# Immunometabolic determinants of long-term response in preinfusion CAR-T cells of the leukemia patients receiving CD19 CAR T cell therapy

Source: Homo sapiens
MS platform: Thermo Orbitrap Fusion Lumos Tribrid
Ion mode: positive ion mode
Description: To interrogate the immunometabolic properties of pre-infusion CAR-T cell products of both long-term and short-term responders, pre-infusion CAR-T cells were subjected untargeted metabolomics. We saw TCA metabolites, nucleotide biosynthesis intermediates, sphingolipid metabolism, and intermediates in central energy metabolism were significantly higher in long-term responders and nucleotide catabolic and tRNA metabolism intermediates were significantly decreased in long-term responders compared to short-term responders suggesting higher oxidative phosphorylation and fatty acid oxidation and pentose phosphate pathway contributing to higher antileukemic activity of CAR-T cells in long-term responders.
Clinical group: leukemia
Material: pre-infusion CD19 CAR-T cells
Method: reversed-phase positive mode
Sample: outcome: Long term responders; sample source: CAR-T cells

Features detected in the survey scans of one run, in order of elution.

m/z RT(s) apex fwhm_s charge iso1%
118.086 462 1.4e6 3 - -
178.286 462 3.3e5 8 - -
318.300 462 1.9e5 3 - -
415.212 463 8.5e5 3 1 30
437.194 463 6.8e5 3 1 24
124.052 463 1.1e6 21 - -
111.020 464 6.3e5 6 - -
122.096 464 1.6e6 3 - -
470.259 464 3.7e5 3 1 31
265.104 464 2.9e5 4 - -
226.123 465 6.5e5 3 - -
267.196 465 4.6e5 11 - -
307.188 465 2.8e5 13 - -
367.230 467 2.0e5 24 1 28
273.188 467 6.4e5 58 - -
122.096 468 1.6e6 13 - -
149.023 468 5.0e5 4 - -
177.055 468 3.1e5 3 - -
541.299 468 1.7e5 3 - -
118.086 469 1.5e6 8 - -
316.321 469 8.9e5 3 1 21
111.020 469 6.4e5 6 - -
178.283 469 3.8e5 3 - -
121.101 469 1.8e5 144 - -
272.295 469 2.1e5 3 - -
282.279 470 1.0e6 3 1 19
139.988 470 7.1e5 11 - -
300.290 470 5.0e5 3 - -
313.181 470 3.8e5 36 - -
378.212 470 1.8e5 7 - -
141.959 471 5.6e5 23 - -
398.241 471 1.6e6 3 1 19
421.318 471 9.6e5 3 1 24
123.055 471 9.1e5 9 - -
419.302 471 5.6e5 3 1 25
437.194 471 4.5e5 3 1 25
432.238 471 3.8e5 3 1 27
434.313 471 2.8e5 4 1 33
178.286 472 4.2e5 3 - -
119.085 472 3.4e5 4 - -
292.202 472 2.6e5 3 - -
751.512 472 1.7e5 2 - -
416.337 472 1.7e5 3 - -
304.300 472 3.5e5 2 - -
316.321 473 6.1e5 3 - -
800.648 473 2.7e5 91 - -
311.186 474 1.1e6 3 1 16
327.008 474 7.8e5 5 1 10
237.185 474 7.8e5 4 1 21
333.167 474 3.6e5 3 - -
331.002 474 2.8e5 4 - -
209.117 474 2.6e5 3 - -
255.195 474 6.1e5 4 1 19
362.218 475 6.2e5 6 1 19
256.300 475 8.6e5 3 1 16
453.189 476 2.8e5 4 - -
297.133 476 1.9e5 6 - -
418.244 476 7.5e5 3 1 19
116.053 476 7.4e5 10 - -
401.217 476 3.4e5 3 - -
423.199 476 2.5e5 3 - -
269.211 476 1.9e5 6 - -
113.964 478 9.7e5 17 - -
139.988 478 7.3e5 3 - -
144.982 478 6.3e5 30 - -
111.020 481 7.3e5 13 - -
116.052 481 7.7e5 2 - -
802.662 481 6.8e5 85 - -
283.190 481 2.9e5 3 - -
124.052 482 9.5e5 5 - -
285.094 482 1.9e5 4 - -
385.347 483 4.0e5 2 - -
367.336 483 2.5e5 3 - -
122.096 483 1.5e6 9 - -
297.243 483 9.9e5 5 1 28
378.212 483 4.1e5 3 - -
448.218 483 2.6e5 2 - -
331.131 484 1.3e6 3 1 15
337.235 484 5.9e5 5 1 23
178.285 484 4.7e5 3 - -
279.232 484 4.5e5 5 1 24
425.149 484 3.5e5 2 - -
823.379 484 3.3e5 3 - -
483.249 484 3.1e5 3 - -
445.246 484 2.3e5 3 - -
202.089 484 2.0e5 6 - -
816.577 484 1.9e5 3 1 58
103.054 484 1.7e5 2 - -
458.254 485 1.1e6 3 1 27
446.254 485 1.0e6 3 1 22
397.201 485 9.4e5 3 1 25
846.442 485 8.8e5 2 1 58
139.988 485 8.1e5 7 - -
295.118 485 7.7e5 3 1 27
118.065 485 6.7e5 4 - -
404.220 485 4.8e5 3 1 20
107.085 485 4.6e5 3 - -
851.397 485 3.2e5 4 1 50
117.070 485 3.0e5 3 - -
115.054 485 2.5e5 3 - -
